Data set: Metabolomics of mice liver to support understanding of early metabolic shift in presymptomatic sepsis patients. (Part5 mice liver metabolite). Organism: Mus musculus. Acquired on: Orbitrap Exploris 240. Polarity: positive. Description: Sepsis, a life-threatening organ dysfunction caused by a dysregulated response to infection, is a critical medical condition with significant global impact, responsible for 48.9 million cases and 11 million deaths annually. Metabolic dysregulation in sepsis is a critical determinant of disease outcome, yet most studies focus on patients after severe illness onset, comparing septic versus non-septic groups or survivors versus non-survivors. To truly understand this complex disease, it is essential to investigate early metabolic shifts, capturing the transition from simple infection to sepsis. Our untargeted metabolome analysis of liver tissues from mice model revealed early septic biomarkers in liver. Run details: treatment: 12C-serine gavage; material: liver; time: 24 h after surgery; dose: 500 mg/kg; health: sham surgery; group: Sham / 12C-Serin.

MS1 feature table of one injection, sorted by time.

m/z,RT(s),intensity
425.363,528,1.5e5
215.093,528,1.5e5
548.452,528,1.5e5
185.154,528,1.3e5
300.202,528,1.2e5
149.961,528,1.2e5
139.112,528,1.1e5
193.159,528,9.9e4
879.552,529,7.3e5
203.086,529,6.1e5
93.628,529,5.5e5
581.232,529,5.2e5
657.427,529,4.9e5
868.657,529,4.8e5
94.180,529,4.1e5
513.244,529,3.9e5
457.358,529,3.6e5
341.278,529,2.1e5
256.263,529,1.9e5
476.307,529,1.9e5
299.258,529,1.6e5
172.153,529,1.5e5
146.081,529,1.5e5
244.191,529,1.5e5
313.957,529,1.4e5
175.090,529,1.1e5
521.328,529,1.1e5
543.340,529,1.0e5
316.321,529,6.7e5
271.238,529,2.7e5
497.272,529,2.0e5
176.972,529,1.2e5
349.258,530,6.4e5
267.172,530,5.1e5
678.338,530,1.9e5
681.996,530,1.7e5
322.952,530,1.3e5
432.280,530,1.3e5
177.993,530,1.1e5
387.214,531,6.4e5
380.301,531,3.1e5
331.002,531,1.6e5
131.070,531,1.2e5
131.961,531,1.2e5
248.258,531,5.7e5
310.201,531,3.6e5
351.099,531,3.2e5
239.070,531,3.0e5
277.237,531,1.7e5
344.186,532,2.5e5
195.102,533,5.3e5
265.216,533,4.9e5
223.096,533,4.0e5
181.050,533,1.9e5
222.112,533,1.8e5
177.091,533,1.7e5
318.300,533,1.6e5
269.248,533,4.7e5
297.242,533,1.6e5
173.117,533,1.2e5
366.865,533,1.1e5
332.292,534,3.4e5
309.119,534,2.5e5
236.072,534,1.1e5
326.146,534,1.1e5
123.092,534,9.5e4
255.158,534,7.7e4
445.276,535,1.8e5
239.163,535,1.1e5
520.333,535,6.9e4
129.055,535,7.6e5
682.290,535,5.5e5
281.173,535,4.2e5
378.249,535,3.2e5
143.070,535,2.7e5
111.044,535,1.8e5
115.075,535,1.2e5
190.077,535,9.6e4
253.179,535,7.1e4
167.055,536,6.0e5
371.101,536,5.9e5
203.128,536,4.5e5
298.082,536,4.3e5
299.079,536,3.0e5
149.045,536,2.4e5
163.061,536,1.8e5
250.178,536,1.4e5
263.889,536,1.1e5
299.062,537,3.4e5
226.141,537,1.4e5
537.535,537,8.5e4
325.200,537,7.8e4
360.324,537,4.8e5
381.297,537,3.6e5
141.091,537,1.0e5
225.148,537,7.3e4
330.210,538,2.0e5
227.164,538,1.3e5
241.216,538,1.1e5
158.154,538,1.0e5
357.147,538,8.0e4
233.211,538,4.9e5
181.050,538,4.7e5
317.115,538,4.1e5
579.293,538,2.7e5
359.291,538,2.4e5
553.408,538,1.9e5
207.174,538,1.8e5
447.346,538,1.7e5
248.900,538,1.2e5
227.127,538,1.0e5
221.154,538,9.2e4
491.309,538,8.9e4
683.294,539,1.6e5
217.068,539,1.2e5
298.877,539,1.1e5
282.279,539,8.6e4
332.331,540,2.5e5
186.120,540,2.3e5
288.922,540,1.2e5
294.920,540,7.8e4
399.235,540,6.6e5
277.237,540,3.6e5
217.143,540,3.2e5
698.263,540,2.3e5
195.138,540,1.3e5
209.190,540,1.0e5
258.279,540,1.0e5
394.280,541,1.2e5
548.504,541,9.4e4
293.209,542,1.8e5
309.204,542,1.7e5
228.232,542,1.1e5
287.149,542,9.1e4
659.481,542,2.5e5
84.081,542,1.2e5
275.258,543,7.2e5
292.285,543,6.8e5
275.222,543,6.6e5
355.215,543,3.9e5
415.247,543,2.5e5
399.179,543,2.3e5
313.177,543,1.4e5
225.132,543,1.1e5
316.321,544,2.7e5
183.174,544,2.3e5
388.254,544,1.7e5
283.175,544,1.3e5
217.106,544,1.3e5
120.102,544,1.2e5
130.086,544,1.2e5
282.883,544,1.1e5
392.281,544,5.4e5
357.244,544,4.3e5
131.070,544,1.9e5
215.093,544,1.1e5
397.237,545,5.8e5
375.255,545,3.9e5
406.297,545,3.1e5
411.253,545,2.1e5
394.316,545,1.7e5
396.240,545,1.6e5
115.039,545,1.4e5
422.348,545,1.2e5
183.078,545,1.2e5
251.070,546,1.6e5
332.860,546,1.3e5
321.167,546,6.9e5
168.920,546,1.1e5
405.301,546,1.1e5
297.082,547,3.6e5
83.060,547,1.4e5
253.143,547,1.2e5
226.951,548,1.9e5
363.320,548,3.7e5
421.323,548,3.1e5
313.274,548,1.7e5
163.112,548,1.2e5
698.264,549,2.2e5
791.142,549,2.1e5
278.888,549,1.5e5
130.963,549,1.3e5
219.174,549,1.1e5
746.982,550,2.6e5
226.141,550,1.3e5
177.127,550,1.1e5
100.112,550,1.1e5
263.889,550,1.0e5
423.241,550,5.9e5
747.614,550,3.6e5
467.205,550,3.0e5
787.702,550,2.7e5
445.224,550,2.3e5
660.488,550,1.5e5
886.539,551,4.3e5
683.293,551,1.8e5
341.267,551,1.5e5
267.925,551,1.4e5
787.650,551,1.2e5
616.463,551,1.1e5
